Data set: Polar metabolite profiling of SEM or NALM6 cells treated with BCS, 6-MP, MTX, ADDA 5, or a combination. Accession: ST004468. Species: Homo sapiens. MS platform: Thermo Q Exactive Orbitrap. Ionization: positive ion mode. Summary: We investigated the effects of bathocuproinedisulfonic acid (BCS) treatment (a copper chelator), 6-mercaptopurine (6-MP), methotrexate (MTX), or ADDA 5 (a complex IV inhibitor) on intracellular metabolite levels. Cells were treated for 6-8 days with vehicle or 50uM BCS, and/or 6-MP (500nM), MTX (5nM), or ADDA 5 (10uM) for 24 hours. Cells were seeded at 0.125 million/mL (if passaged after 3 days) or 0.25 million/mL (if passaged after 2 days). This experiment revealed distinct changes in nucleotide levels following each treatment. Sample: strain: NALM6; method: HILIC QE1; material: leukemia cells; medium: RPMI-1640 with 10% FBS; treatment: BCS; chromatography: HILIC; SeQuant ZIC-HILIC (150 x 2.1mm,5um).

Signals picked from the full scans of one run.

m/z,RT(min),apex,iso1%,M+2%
121.076,6.16,1.7e5,-,-
185.044,6.16,1.6e5,-,-
198.088,6.16,1.5e5,-,-
205.082,6.16,1.4e5,-,-
194.092,6.16,1.4e5,-,-
155.034,6.16,1.4e5,-,-
147.044,6.19,7.5e5,-,-
174.076,6.19,6.6e5,-,-
72.068,6.19,5.5e5,-,-
173.092,6.19,5.2e5,-,-
186.076,6.19,5.2e5,-,-
175.071,6.19,4.6e5,-,-
198.076,6.19,4.5e5,-,-
281.139,6.19,3.9e5,-,-
393.038,6.19,3.6e5,-,-
146.980,6.19,2.8e5,-,-
246.061,6.19,2.7e5,-,-
126.055,6.19,2.6e5,-,-
118.065,6.19,2.5e5,-,-
318.118,6.19,2.3e5,-,-
209.044,6.19,1.8e5,-,-
135.080,6.19,1.1e5,-,-
525.146,6.22,7.4e5,35,-
130.050,6.22,7.3e5,-,-
359.108,6.22,6.4e5,-,-
156.074,6.22,4.8e5,-,-
124.050,6.22,4.0e5,-,-
168.065,6.22,3.8e5,-,-
197.044,6.22,3.6e5,-,-
506.256,6.22,3.6e5,-,-
82.052,6.22,3.4e5,-,-
124.077,6.22,3.0e5,-,-
397.069,6.22,2.8e5,-,-
294.115,6.22,2.5e5,-,-
144.096,6.22,2.0e5,-,-
356.167,6.22,2.0e5,-,-
143.034,6.22,1.9e5,-,-
225.071,6.22,1.7e5,-,-
371.071,6.22,1.7e5,-,-
223.071,6.22,1.7e5,-,-
455.072,6.24,2.8e5,-,-
117.102,6.24,1.7e5,-,-
124.100,6.27,2.0e5,-,-
208.103,6.27,1.9e5,-,-
126.066,6.27,1.4e5,-,-
244.129,6.32,2.3e5,-,-
152.070,6.32,1.2e5,-,-
184.060,6.35,7.4e5,-,-
153.066,6.35,7.0e5,-,-
761.587,6.35,6.9e5,-,-
208.045,6.35,6.4e5,-,-
321.092,6.35,4.9e5,-,-
810.132,6.35,4.5e5,27,-
376.134,6.35,3.8e5,-,-
150.076,6.35,3.7e5,-,-
262.111,6.35,3.5e5,-,-
113.071,6.35,2.8e5,-,-
148.096,6.35,2.4e5,-,-
247.128,6.35,2.4e5,-,-
267.083,6.35,2.1e5,-,-
193.090,6.35,2.1e5,-,-
367.017,6.35,1.8e5,-,-
406.097,6.35,1.8e5,-,-
352.087,6.35,1.7e5,-,-
746.604,6.35,1.7e5,-,-
150.055,6.35,1.5e5,-,-
286.055,6.35,1.5e5,-,-
334.076,6.35,1.3e5,-,-
196.108,6.35,1.1e5,-,-
786.600,6.38,6.3e5,50,-
788.615,6.38,5.9e5,37,-
236.014,6.38,5.6e5,-,-
333.129,6.38,4.1e5,-,-
732.552,6.38,2.9e5,-,-
307.065,6.38,2.4e5,-,-
154.043,6.38,2.3e5,-,-
362.156,6.38,1.9e5,-,-
444.124,6.38,1.8e5,-,-
352.320,6.38,1.8e5,-,-
251.185,6.38,1.8e5,-,-
314.106,6.38,1.6e5,-,-
350.156,6.38,1.5e5,-,-
718.573,6.38,1.4e5,-,-
213.123,6.38,1.3e5,-,-
194.117,6.38,1.2e5,-,-
278.121,6.38,1.0e5,-,-
256.045,6.43,7.2e5,-,-
344.058,6.43,2.2e5,-,-
264.107,6.43,2.1e5,-,-
166.050,6.43,2.0e5,-,-
313.066,6.43,1.3e5,-,-
251.095,6.46,4.0e5,-,-
348.092,6.46,4.0e5,-,-
291.118,6.46,3.3e5,-,-
346.087,6.46,1.9e5,-,-
199.107,6.46,1.5e5,-,-
190.034,6.48,6.2e5,-,-
417.113,6.48,5.8e5,-,-
315.118,6.48,3.0e5,-,-
379.087,6.48,2.2e5,-,-
203.074,6.48,1.9e5,-,-
147.076,6.48,1.5e5,-,-
129.066,6.48,1.5e5,-,-
323.080,6.48,1.3e5,-,-
150.026,6.48,9.5e4,-,-
292.113,6.51,2.9e5,-,-
153.077,6.56,8.0e5,-,-
139.074,6.56,5.8e5,-,-
111.066,6.56,5.1e5,-,-
112.050,6.56,5.0e5,-,-
138.066,6.56,4.3e5,-,-
163.097,6.56,4.3e5,-,-
155.092,6.56,3.7e5,-,-
137.082,6.56,3.0e5,-,-
203.056,6.56,2.8e5,-,-
85.076,6.56,2.2e5,-,-
178.108,6.56,2.2e5,-,-
87.092,6.56,1.8e5,-,-
81.045,6.59,7.4e5,-,-
82.052,6.59,5.4e5,-,-
124.050,6.59,4.4e5,-,-
124.094,6.59,3.4e5,-,-
124.102,6.59,1.8e5,-,-
103.086,6.59,1.7e5,-,-
160.060,6.62,3.9e5,-,-
396.199,6.62,3.2e5,-,-
216.050,6.62,3.1e5,-,-
354.227,6.62,1.6e5,-,-
245.113,6.62,1.5e5,-,-
503.230,6.62,1.4e5,-,-
436.222,6.62,1.3e5,-,-
231.030,6.62,1.2e5,-,-
418.145,6.62,1.1e5,-,-
288.119,6.62,1.1e5,-,-
285.108,6.62,1.0e5,-,-
204.063,6.64,2.3e5,-,-
98.984,6.64,1.8e5,-,-
138.091,6.64,1.1e5,-,-
164.055,6.67,7.7e5,-,-
230.066,6.67,7.6e5,-,-
297.134,6.67,3.1e5,-,-
810.599,6.67,3.0e5,49,-
109.039,6.67,3.0e5,-,-
149.034,6.67,2.9e5,-,-
332.075,6.67,2.8e5,-,-
734.568,6.67,2.5e5,-,-
405.133,6.67,2.4e5,-,-
306.118,6.67,2.3e5,-,-
243.047,6.67,2.1e5,-,-
688.112,6.67,1.8e5,-,-
177.087,6.67,1.8e5,-,-
318.092,6.67,1.7e5,-,-
163.071,6.67,1.6e5,-,-
246.001,6.67,1.5e5,-,-
225.071,6.67,1.4e5,-,-
368.108,6.67,1.4e5,-,-
345.092,6.67,1.4e5,-,-
172.133,6.67,1.4e5,-,-
95.060,6.67,1.2e5,-,-
294.081,6.70,8.3e5,-,-
260.076,6.70,7.5e5,-,-
144.065,6.70,7.3e5,-,-
252.107,6.70,7.2e5,-,-
124.093,6.70,7.1e5,-,-
358.124,6.70,6.4e5,-,-
168.076,6.70,6.0e5,-,-
244.081,6.70,6.0e5,-,-
430.109,6.70,5.7e5,-,-
89.034,6.70,4.8e5,-,-
279.118,6.70,4.6e5,-,-
315.081,6.70,4.2e5,-,-
146.044,6.70,4.1e5,-,-
236.076,6.70,4.0e5,-,-
159.076,6.70,3.7e5,-,-
353.043,6.70,3.3e5,-,-
305.001,6.70,3.0e5,-,-
395.054,6.70,2.9e5,-,-
173.021,6.70,2.8e5,-,-
150.066,6.70,2.8e5,-,-
300.994,6.70,2.1e5,-,-
308.097,6.70,2.1e5,-,-
762.592,6.70,2.1e5,-,-
129.065,6.70,1.7e5,-,-
229.199,6.70,1.7e5,-,-
522.251,6.70,1.5e5,-,-
344.097,6.70,1.5e5,-,-
136.112,6.70,1.3e5,-,-
86.096,6.70,1.2e5,-,-
295.113,6.72,4.2e5,-,-
320.097,6.72,3.5e5,-,-
152.034,6.72,2.4e5,-,-
218.085,6.72,2.4e5,-,-
301.048,6.72,2.3e5,-,-
168.011,6.72,1.6e5,-,-
381.171,6.72,1.4e5,-,-
326.107,6.75,1.1e5,-,-
302.086,6.78,1.6e5,-,-
135.080,6.78,1.3e5,-,-
119.081,6.78,1.2e5,-,-
341.097,6.78,1.2e5,-,-
